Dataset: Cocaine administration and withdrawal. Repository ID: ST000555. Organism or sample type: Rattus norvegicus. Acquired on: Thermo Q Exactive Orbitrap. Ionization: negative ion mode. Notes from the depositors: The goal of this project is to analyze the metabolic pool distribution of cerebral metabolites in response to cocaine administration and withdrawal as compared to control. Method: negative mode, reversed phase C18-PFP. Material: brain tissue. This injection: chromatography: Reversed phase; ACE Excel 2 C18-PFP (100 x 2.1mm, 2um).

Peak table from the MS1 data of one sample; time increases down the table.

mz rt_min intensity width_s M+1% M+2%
782.7 6.03 1.7e4 6 - -
659.1 6.03 1.4e4 4 - -
990.0 6.03 1.4e4 10 - -
416.1 6.03 1.1e4 3 - -
742.6 6.03 1.1e4 4 - -
254.4 6.03 8.4e3 4 - -
507.6 6.03 7.8e3 6 - -
704.7 6.03 7.4e3 4 - -
772.3 6.03 5.9e3 6 - -
886.2 6.04 3.4e4 4 - -
916.2 6.04 3.3e4 18 - -
650.8 6.04 1.6e4 18 - -
922.5 6.04 1.1e4 4 - -
882.3 6.04 1.0e4 2 - -
669.5 6.04 9.9e3 3 - -
879.3 6.04 9.7e3 5 - -
792.7 6.04 8.5e3 15 - -
750.8 6.04 6.0e3 4 - -
692.5 6.05 3.1e4 11 - -
782.1 6.05 2.2e4 7 - -
885.2 6.05 1.4e4 7 - -
404.4 6.05 1.3e4 5 - -
709.3 6.05 9.9e3 4 - -
797.6 6.05 9.7e3 5 - -
327.3 6.05 9.1e3 5 - -
639.5 6.05 8.6e3 5 - -
869.0 6.05 8.4e3 5 - -
657.9 6.05 8.0e3 6 - -
637.6 6.05 7.9e3 6 - -
752.6 6.05 5.6e3 4 - -
807.6 6.05 3.5e4 5 62 -
900.4 6.05 3.4e4 6 - -
325.4 6.05 2.4e4 4 - -
964.7 6.05 1.8e4 4 - -
963.6 6.05 1.3e4 6 - -
199.1 6.05 1.3e4 14 - -
937.1 6.05 1.2e4 3 - -
715.6 6.05 9.8e3 6 - -
800.2 6.05 9.1e3 11 - -
969.0 6.05 9.1e3 6 - -
